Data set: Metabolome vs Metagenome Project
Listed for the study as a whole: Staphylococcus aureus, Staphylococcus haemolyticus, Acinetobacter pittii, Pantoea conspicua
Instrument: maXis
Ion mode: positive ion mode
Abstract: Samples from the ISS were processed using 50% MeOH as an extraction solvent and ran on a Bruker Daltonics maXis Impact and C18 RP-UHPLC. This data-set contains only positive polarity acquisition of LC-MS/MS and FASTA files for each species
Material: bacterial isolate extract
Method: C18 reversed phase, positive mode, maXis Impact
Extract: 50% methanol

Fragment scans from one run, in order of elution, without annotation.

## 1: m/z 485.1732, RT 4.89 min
128.0659 73
129.0962 174
136.0695 69
138.0468 119
162.0678 95
195.0531 370
209.0678 234
210.0727 79
213.0627 256
226.2018 95
227.0771 201
255.1159 89
266.1928 125
271.0824 115
280.1198 67
281.0849 447
282.0842 114
295.1010 372
296.1036 110
299.0914 231
313.1109 304
381.1307 260
382.1332 103
385.1294 105
386.1374 73
399.1408 330
400.1477 82
485.1737 999

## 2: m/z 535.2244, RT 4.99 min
84.0787 107
87.0406 377
88.0428 92
110.0681 216
120.0783 126
121.0599 88
129.0991 398
136.0737 154
138.0526 100
139.0813 97
155.0666 999
155.1129 171
156.0719 122
159.0858 89
162.0708 103
167.0815 89
173.0769 577
174.0756 102
183.1078 182
191.0841 98
230.1183 104
231.1220 114
237.1335 110
241.0986 282
259.1091 160
277.1199 129
317.0521 86
403.6923 92

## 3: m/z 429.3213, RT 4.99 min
98.9813 39
110.0691 39
112.0727 999
113.0762 81
117.0512 180
120.0751 44
126.0547 41
126.0868 50
127.0838 55
129.0983 173
130.0824 193
138.0505 39
149.1258 39
154.0814 115
155.0064 245
171.1075 47
172.0918 450
173.0183 44
173.0945 98
189.1193 969
190.1235 123
197.0139 102
256.2207 53
269.2067 50
287.2163 74
349.1670 43
352.2761 46
411.3106 89

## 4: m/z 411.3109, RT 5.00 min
84.0769 145
95.0810 161
98.9820 127
109.1006 140
110.0689 130
112.0737 341
126.0519 122
127.0831 213
129.0999 188
130.0605 122
130.0820 255
138.0506 202
140.0648 117
144.0583 119
172.0936 160
181.0727 310
182.0749 113
189.1201 247
199.0815 999
209.0681 348
213.0705 180
223.0893 138
227.0747 145
243.1885 341
268.1304 113
308.2824 133
309.1255 232
313.1159 115

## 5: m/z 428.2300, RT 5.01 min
84.0806 116
98.9818 295
112.0726 999
117.0509 644
127.0852 113
129.0974 191
130.0826 126
138.0514 96
155.0070 803
156.0075 104
172.0925 451
173.0168 125
177.1595 112
187.0700 112
189.1176 962
190.1264 140
195.1662 134
197.0162 282
227.0876 100
256.2205 122
269.2074 96
270.2043 100
287.2144 212
323.1342 135
352.2935 97
367.1197 137
393.3089 166
411.3116 146

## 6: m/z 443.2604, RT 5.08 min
110.0679 26
112.0760 89
120.0779 27
127.0861 64
129.1016 57
130.0842 28
145.0549 28
149.0251 29
167.0864 39
170.0659 49
172.0951 44
189.1242 90
197.1879 26
198.1867 25
203.0519 27
215.0722 25
225.1812 28
240.1351 41
263.0788 37
264.0834 43
271.0606 999
271.2324 28
272.0653 139
272.0990 36
281.0934 25
309.0872 26
441.2940 29
443.2627 164

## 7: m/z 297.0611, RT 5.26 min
110.0552 26
122.9995 31
127.0766 18
128.0570 22
131.0398 20
144.0497 20
152.0053 33
155.0406 28
155.0706 20
171.0339 24
179.9961 54
181.0051 53
184.0444 42
196.0412 20
215.0222 22
216.0172 21
224.0357 36
225.0441 54
226.0455 41
236.0327 37
253.0369 54
254.0459 61
271.0471 19
281.0328 64
282.0388 999
283.0410 180
284.0421 25
297.0620 276

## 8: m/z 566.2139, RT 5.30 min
84.0739 16
97.0936 16
98.9768 19
109.0940 14
123.1133 14
129.0948 22
142.0140 17
155.0013 140
173.0109 46
179.1707 14
198.0409 16
211.0209 16
216.9541 22
229.0307 15
234.9629 117
240.2134 23
257.1977 14
271.2108 999
272.2140 182
273.2151 28
290.9850 47
291.9862 13
308.9923 78
309.1817 27
327.0002 31
487.1583 17
563.3455 26
564.3441 17

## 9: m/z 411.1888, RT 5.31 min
81.0645 60
82.0574 57
86.0227 66
95.0772 98
98.9778 361
107.1083 54
109.0941 264
119.0738 54
120.0737 90
129.0907 60
140.0565 79
147.0425 72
153.0642 61
153.0887 89
155.0009 798
156.0026 68
165.1532 136
169.1030 54
173.0885 54
213.0799 90
246.1194 61
251.1480 62
257.1947 999
258.1973 161
269.1988 86
270.2279 310
337.1552 72
368.8527 60

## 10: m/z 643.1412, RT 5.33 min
129.0791 7
195.0273 129
196.0305 12
213.0348 75
214.0398 8
281.0485 372
282.0525 50
283.0523 7
299.0556 143
300.0590 23
317.0902 7
367.0690 361
368.0726 67
369.0738 11
385.0758 214
386.0777 39
453.0895 216
454.0929 48
455.0967 9
471.0966 128
472.1000 30
539.1109 125
540.1138 34
541.1205 8
557.1173 100
558.1233 34
559.1235 7
643.1392 999

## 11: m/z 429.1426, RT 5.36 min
95.0662 46
97.0828 10
98.9651 95
103.0552 11
109.0805 44
123.0921 19
154.9809 115
165.1328 13
172.9880 53
183.1394 95
184.1439 15
201.1475 34
247.0120 18
257.1625 999
258.1646 156
259.1680 32
427.1095 13

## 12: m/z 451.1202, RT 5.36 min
85.0826 49
95.0672 98
109.0793 89
112.0556 37
120.0558 44
120.9423 36
136.9033 34
172.9829 53
176.9591 472
183.1388 114
194.9661 999
195.9689 49
201.1491 56
211.1651 46
228.9286 45
239.1623 37
250.9818 43
257.1620 880
258.1654 203
268.9886 117
297.1471 51
308.8828 53
313.1744 39
359.0876 181
377.0987 109
433.1117 124
449.1667 55
451.1205 582

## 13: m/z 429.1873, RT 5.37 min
81.0641 10
85.0924 11
95.0763 59
98.9745 124
103.0645 13
109.0907 65
110.0943 18
123.1058 34
154.9970 155
173.0044 47
183.1583 88
201.1675 37
229.0281 20
257.1890 999
258.1916 170
259.1950 20
323.1176 15
427.1598 12

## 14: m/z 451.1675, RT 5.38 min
86.0517 43
95.0777 65
109.0936 44
120.9539 53
138.0439 49
146.0231 43
176.9764 440
183.1604 62
194.9861 999
195.9905 105
201.1626 46
211.1871 135
239.1777 85
257.1886 856
258.1929 198
269.0144 122
270.0197 43
281.0762 48
297.1780 56
298.1114 43
313.2093 44
339.1275 49
359.1280 164
364.9326 48
367.1076 43
377.1368 133
433.1587 86
451.1642 648

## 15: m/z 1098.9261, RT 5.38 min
120.0704 50
158.0675 105
173.1142 72
183.0944 47
186.0600 999
187.0638 137
191.0878 80
197.1116 53
266.1287 70
269.0895 320
280.1385 56
349.1588 49
363.1720 102
364.1688 49
382.1631 366
383.1660 83
462.2293 66
465.1901 71
545.2562 53
548.2216 165
549.2272 67
647.2812 214
648.2827 67
764.2501 64
829.3739 68
830.3769 49
950.3073 112
951.3041 86

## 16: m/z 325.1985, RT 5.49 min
127.0376 456
136.9297 282
154.9404 259
161.1360 174
182.9993 259
201.0956 284
203.0228 183
208.0966 302
209.1117 290
210.9021 302
210.9676 257
215.1065 335
216.1125 273
228.9789 230
230.1023 190
232.1089 273
238.1103 597
239.1209 512
245.1196 364
252.9186 250
259.1196 212
268.1188 999
283.1652 224
284.1676 297
290.9368 275
298.1302 411
301.1757 563
325.1973 364

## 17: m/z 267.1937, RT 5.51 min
78.1113 45
84.0815 73
91.0588 46
110.0593 43
118.9208 101
119.0832 47
129.1042 48
133.0402 48
134.0915 41
136.9312 999
138.9623 42
146.9743 58
151.9001 43
154.9414 523
156.9456 46
170.9128 95
172.9527 455
174.9471 85
180.9090 50
186.9330 43
188.9237 115
188.9706 50
190.9645 180
192.9575 358
210.9681 233
228.9797 219
230.9985 75
242.0133 42

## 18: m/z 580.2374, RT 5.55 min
81.0645 18
95.0807 23
97.0961 24
98.9781 65
109.0960 21
111.1099 21
136.0529 41
136.9952 19
155.0032 199
173.0148 74
198.0415 19
229.0364 29
229.2059 24
234.9665 148
252.9779 18
266.0673 18
271.2152 79
272.2177 29
278.0087 29
285.2292 999
286.2325 204
287.2354 40
290.9897 86
299.2409 41
308.9992 71
327.0086 27
501.1744 24
519.1713 18

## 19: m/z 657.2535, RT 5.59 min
195.0575 167
209.0724 56
213.0672 76
227.0831 40
271.2167 59
281.0922 268
282.0960 32
295.1069 166
296.1111 55
299.1010 101
313.1184 107
367.1245 217
381.1397 228
382.1453 44
385.1350 103
399.1501 127
453.1586 87
467.1753 150
468.1791 31
471.1673 40
485.1854 112
553.2089 160
554.2144 41
571.2178 104
572.2220 34
655.2553 48
655.3828 185
657.2529 999

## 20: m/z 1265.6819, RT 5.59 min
216.0574 16
240.2250 20
271.2188 332
272.2227 56
351.1816 35
394.2233 192
395.2274 36
412.2339 999
413.2369 204
414.2386 27
823.4586 23
824.4620 14

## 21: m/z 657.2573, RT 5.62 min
129.0969 50
195.0581 113
196.0588 54
209.0743 56
213.0701 54
227.0828 52
271.2205 100
281.0930 327
282.0991 82
295.1076 145
299.0999 82
313.1174 154
367.1271 226
381.1427 157
382.1538 64
385.1382 100
399.1544 185
453.1605 132
454.1620 45
467.1814 84
485.1860 134
486.1862 54
553.2111 154
571.2231 160
654.3670 99
655.2587 132
655.3868 334
657.2579 999

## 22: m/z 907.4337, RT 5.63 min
176.9890 49
194.9992 154
269.0327 12
271.2219 100
272.2225 16
311.2131 12
373.1665 40
374.1698 14
391.1742 14
439.3425 14
447.2010 21
448.2115 12
465.2119 999
466.2137 198
467.2180 46

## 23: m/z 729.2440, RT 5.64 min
195.0497 104
196.0525 11
213.0595 51
271.2077 29
281.0811 304
282.0829 26
299.0893 114
300.0949 11
367.1113 267
368.1165 51
369.1194 13
385.1220 136
386.1268 38
387.1224 11
453.1425 216
454.1457 52
471.1508 137
472.1562 28
539.1713 133
540.1763 39
541.1777 9
557.1834 78
558.1847 20
625.2040 84
626.2067 33
643.2131 75
644.2145 23
729.2443 999

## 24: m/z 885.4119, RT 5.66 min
102.0481 16
109.0948 25
129.0919 26
136.0666 15
155.0001 42
173.0117 23
173.1151 11
197.1804 14
211.0256 11
216.0830 12
247.0418 50
271.2086 999
272.2126 197
273.2164 37
284.1421 12
285.2177 13
297.2245 15
351.1692 30
407.1912 101
408.1953 45
412.2035 13
412.6589 11
425.1994 54
426.1959 17
434.1971 11
443.2036 16
465.1870 20
578.2877 12

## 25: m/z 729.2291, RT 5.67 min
195.0461 125
213.0562 46
271.2025 40
281.0751 297
282.0785 49
299.0835 96
300.0846 14
367.1042 311
368.1075 55
369.1094 17
385.1120 163
386.1187 34
453.1325 240
454.1349 57
455.1382 17
471.1399 149
472.1452 36
539.1606 144
540.1632 34
541.1663 11
557.1686 96
558.1768 22
625.1900 94
626.1938 25
627.2015 16
643.1963 69
644.2005 30
729.2284 999

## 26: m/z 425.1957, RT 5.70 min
81.0624 95
85.0998 41
98.9748 380
102.0509 48
107.0693 43
109.0914 64
111.1112 56
120.0727 61
128.0599 317
129.0928 43
135.1094 66
136.9867 42
145.0554 42
154.9977 451
173.0792 289
197.1807 47
201.1516 52
209.1696 47
225.0839 44
233.0511 55
271.2049 999
272.1415 45
272.2101 127
283.2021 123
284.2095 47
285.2216 108
321.1554 42
407.1817 57

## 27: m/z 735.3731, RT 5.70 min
89.0529 35
102.0556 20
121.0554 19
123.1049 23
129.0928 29
133.0544 21
133.0771 32
140.0688 19
143.0679 16
147.0683 25
161.0829 28
166.0751 22
173.0788 19
175.0950 19
177.0959 42
188.0849 24
221.1180 21
245.1697 23
246.1181 16
253.1232 18
271.2040 19
289.1895 23
393.2396 33
465.1814 16
481.1499 16
684.3313 20
733.3731 18
735.3729 999

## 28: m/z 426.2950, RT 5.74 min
81.0749 12
95.0923 48
97.1082 34
109.1095 46
111.1248 28
123.1260 35
137.1435 25
155.0221 13
193.2093 15
211.2219 15
229.2339 136
230.2368 21
247.2463 18
254.2677 68
255.2702 10
257.2308 10
271.2495 13
285.2650 999
286.2682 178
287.2717 30

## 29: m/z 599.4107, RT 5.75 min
84.0868 155
89.0676 30
123.1253 32
129.1122 201
133.0754 37
133.0937 39
155.0226 35
177.1247 39
186.1282 84
203.1538 57
204.1382 40
221.1649 80
266.0997 37
271.2460 130
272.2491 35
283.1288 65
284.1120 38
294.2631 60
299.2812 999
300.2849 174
301.1402 46
301.2877 61
309.1566 33
375.1814 34
395.1990 43
581.3983 56
582.3833 35
599.4099 401

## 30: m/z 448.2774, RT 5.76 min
95.0916 128
97.1082 73
109.1091 54
119.0963 53
120.9744 413
121.1120 58
123.1266 119
137.1435 83
144.0917 67
157.1159 62
164.0190 300
195.1046 57
229.2337 155
248.2436 67
269.0934 56
271.2484 94
273.2532 88
280.2863 83
285.2639 999
286.2684 302
290.9544 67
307.2501 103
308.9690 59
309.2667 102
391.2120 56
405.2301 283
406.2352 77
448.2784 98

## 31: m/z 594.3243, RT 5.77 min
95.0921 12
98.9912 23
109.1092 16
155.0221 106
173.0340 42
198.0691 10
234.9944 131
268.2839 15
291.0246 80
299.2807 999
300.2834 254
301.2863 18
309.0356 60
327.0470 24
515.2531 13
594.3247 11

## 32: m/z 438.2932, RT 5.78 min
95.0919 49
97.1042 29
98.9907 144
101.0667 28
107.0940 23
109.1098 77
111.1268 24
121.1093 52
123.1240 56
135.1279 42
136.0701 33
136.9421 26
149.1423 46
153.1079 23
155.0214 375
163.1580 28
167.1545 31
205.2097 27
211.0454 22
223.2197 40
266.2676 201
267.2696 56
268.2818 36
285.2636 290
286.2639 28
297.2648 999
298.2668 179
299.2709 45

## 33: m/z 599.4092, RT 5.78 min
84.0867 76
89.0658 47
101.1155 47
103.0458 53
111.1022 38
123.1256 50
129.1115 148
133.0943 70
155.0210 57
161.1087 40
186.1271 130
203.1536 64
204.1391 45
221.1624 45
234.9927 37
266.0987 68
271.2465 90
283.1294 43
294.2616 136
299.2797 999
300.2832 358
301.1390 41
301.2863 191
302.2885 41
309.1504 36
581.3994 52
597.4396 37
599.4085 367

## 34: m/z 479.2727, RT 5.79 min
95.0925 37
96.0921 17
103.0819 18
109.1096 49
111.1235 25
123.1259 29
133.1091 17
136.9377 26
137.1421 44
166.0932 17
177.0063 95
189.0521 18
193.1171 17
193.2100 18
195.0175 999
196.0217 70
199.1246 16
200.1109 18
210.9860 25
229.2353 78
230.2351 30
247.2447 22
269.0606 29
285.2627 589
286.2678 134
294.9494 16
477.3018 17
479.2761 67

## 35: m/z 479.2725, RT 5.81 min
93.0749 22
95.0935 46
97.1079 24
109.1087 55
110.1084 19
123.1267 34
125.1407 18
136.9384 21
137.1430 53
154.9628 20
177.0052 85
192.9709 30
193.2074 21
194.0954 20
195.0182 999
196.0205 41
211.2255 21
217.2088 19
228.9991 35
229.2315 67
247.2439 21
285.2635 515
286.2652 140
287.2711 19
309.2613 27
375.2325 19
425.2586 21
479.2717 37

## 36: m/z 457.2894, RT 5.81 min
85.1072 19
95.0920 64
97.1072 14
98.9908 15
103.0829 15
109.1091 32
111.1251 17
112.0826 10
123.1252 27
137.1417 36
145.1323 11
155.0213 19
173.0336 10
211.2231 27
229.2325 107
230.2397 12
247.2442 17
285.2638 999
286.2673 184
287.2690 37
297.2631 14
417.2321 44

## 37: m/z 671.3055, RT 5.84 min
89.0632 90
102.0738 77
195.0690 74
254.2523 77
281.1074 199
285.2501 694
286.2527 169
295.1236 179
313.1300 77
367.1443 109
381.1609 171
388.2985 84
399.1707 115
405.2141 82
413.1887 147
421.1750 88
426.2747 213
439.1886 80
499.2288 80
557.1746 134
558.1719 77
575.1849 116
585.2686 123
668.3989 556
668.9028 343
669.3071 366
669.4065 622
671.3039 999

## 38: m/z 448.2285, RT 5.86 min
120.9622 86
123.1121 13
136.9260 25
145.9934 21
154.9367 13
164.0030 17
176.9874 50
194.9966 177
228.9702 14
229.2101 24
285.2327 461
286.2366 97
287.2383 19
290.9221 31
307.2145 24
308.9327 25
325.2245 71
326.2305 22
326.9449 14
364.9542 14
387.1774 149
388.1780 27
405.1873 999
406.1912 186
407.1972 26
421.1539 30
422.1536 17
448.2272 57

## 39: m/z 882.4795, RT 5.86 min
155.0042 24
198.0464 21
216.0563 38
254.2391 59
255.2408 15
285.2333 999
286.2362 179
287.2385 21
365.1962 80
366.1970 21
408.2368 223
409.2387 42
426.2474 588
427.2505 146
428.2521 25

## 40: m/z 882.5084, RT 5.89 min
142.0262 10
155.0093 30
198.0518 18
216.0627 50
254.2472 68
285.2428 999
286.2458 203
287.2485 21
365.2077 91
366.2115 15
408.2502 220
409.2515 42
426.2603 721
427.2632 135
428.2643 28

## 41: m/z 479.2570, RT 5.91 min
95.0885 30
97.1058 22
115.0429 24
120.9702 22
123.1241 27
154.9475 24
177.0000 552
178.0026 34
195.0112 999
196.0156 37
197.0132 23
210.9761 21
211.2145 40
269.0510 133
285.2541 983
286.2571 254
287.2584 31
307.2379 33
325.2452 60
364.9856 26
387.2073 225
388.2080 19
405.2159 114
406.2175 31
461.2438 74
462.2448 26
477.3475 49
479.2570 691

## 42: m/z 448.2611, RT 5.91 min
85.1027 25
97.1025 25
109.1035 37
120.9707 102
123.1209 28
136.9363 20
146.0026 38
154.9500 36
177.0006 43
195.0096 255
195.0509 20
211.2138 43
273.2409 22
285.2531 571
286.2569 173
287.2609 24
297.2546 24
311.2706 152
325.2486 71
326.2500 23
346.9742 22
387.2051 190
388.2076 61
405.2173 999
406.2217 319
407.2269 32
421.1826 30
448.2618 66

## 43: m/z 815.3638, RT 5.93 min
115.0904 56
195.0724 38
213.0838 19
281.1113 175
282.1144 28
299.1225 50
339.3136 20
357.3252 124
358.3290 20
367.1506 178
368.1544 30
385.1621 78
453.1912 177
454.1950 24
471.2024 93
472.2047 23
539.2311 124
540.2341 34
557.2425 85
558.2452 25
625.2723 85
626.2749 24
643.2806 53
711.3110 53
712.3122 19
729.3216 50
730.3277 16
815.3622 999

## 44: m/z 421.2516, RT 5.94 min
86.0627 75
95.0883 108
99.0667 67
119.0925 64
122.1095 65
126.0667 73
136.0656 212
136.9372 104
137.0667 134
151.0947 66
155.0161 91
191.0803 72
194.0877 224
210.9755 83
225.1239 64
227.0109 65
239.1891 71
249.1320 69
254.2537 68
279.1415 71
285.2517 242
292.2742 96
301.1619 79
355.1451 94
381.1938 67
406.2548 90
419.1292 65
419.3034 999

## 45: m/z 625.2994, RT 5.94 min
95.0885 24
98.9874 33
109.1043 18
155.0167 139
173.0295 29
211.0451 50
229.0562 63
234.9859 45
243.2390 33
247.0676 30
285.2537 17
289.9512 24
291.0164 37
299.2697 999
300.2725 227
301.2755 36
309.0237 16
331.9656 18
393.9844 24
415.9878 35
456.0021 18
476.0117 19
478.0050 29
540.0266 76
541.0283 33
558.0389 24
622.0524 470
623.0563 177

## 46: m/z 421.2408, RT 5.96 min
84.0813 53
96.0190 48
128.0826 56
136.0627 118
136.9337 76
136.9999 164
152.0616 84
153.1125 48
154.9531 60
155.0121 116
172.9530 80
181.0295 48
191.1850 50
193.1003 76
194.0806 176
195.0610 54
195.0870 83
211.1063 76
225.2285 49
228.9822 64
245.1285 52
249.1067 49
281.1139 57
343.1384 50
345.1262 50
392.1486 59
419.1904 68
419.2935 999

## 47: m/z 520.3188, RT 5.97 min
89.0515 45
96.0455 189
97.0295 44
98.0595 101
109.0309 90
112.0752 52
112.1155 48
114.0557 52
126.0564 463
127.0582 63
129.1040 39
136.0637 60
144.0678 999
144.0951 54
145.0713 41
189.1269 61
192.9586 46
242.2500 68
269.0334 47
292.1120 39
292.2265 58
299.2560 41
320.2612 419
321.2628 132
350.2660 44
368.2836 175
369.2763 62
386.2958 88

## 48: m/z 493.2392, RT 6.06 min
81.0680 12
85.0974 15
95.0823 29
103.0709 15
109.0979 27
115.0332 14
123.1116 32
136.9258 11
176.9871 58
194.9977 999
196.0003 31
197.0005 17
207.2060 11
225.2161 12
228.9700 13
243.2252 47
244.2271 14
261.2361 18
269.0315 35
299.2493 585
300.2521 116
301.2549 31
308.9373 17
364.9589 13
401.1962 16
493.2368 64

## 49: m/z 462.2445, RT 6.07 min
81.0678 62
95.0822 56
98.9820 43
107.0829 68
120.9620 274
121.0942 45
123.1125 52
129.1004 46
145.9925 47
155.0049 144
164.0048 111
176.9869 60
194.9954 252
215.1976 60
228.2269 49
229.1203 52
243.2253 74
271.2191 119
299.2488 999
300.2519 146
311.2498 383
321.2339 49
373.1696 46
401.1952 52
419.2037 490
420.2094 99
435.1679 73
462.2438 51

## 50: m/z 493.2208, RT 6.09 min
95.0780 40
97.0962 19
109.0934 27
111.1092 18
115.0268 18
123.1085 24
136.9222 21
176.9804 282
177.9851 26
194.9906 999
195.9937 39
210.9556 16
225.2024 14
243.2159 37
269.0213 102
290.9125 26
299.2378 819
300.2404 160
301.2441 23
308.9252 32
339.2267 27
364.9449 30
401.1791 93
402.1800 24
419.1883 59
420.1924 15
475.2084 50
493.2200 360

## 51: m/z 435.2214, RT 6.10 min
84.0789 115
101.9779 101
103.0487 95
118.9083 99
132.0417 115
135.0709 96
136.9923 240
139.1053 102
155.0013 592
162.0630 96
166.0398 95
167.9846 102
174.9447 96
207.1571 127
210.9510 164
243.2131 118
246.9903 188
262.0159 364
268.2461 169
291.7487 99
297.2176 150
299.0842 96
299.2372 999
306.2185 111
326.8740 96
338.2404 120
369.1637 104
418.1404 111
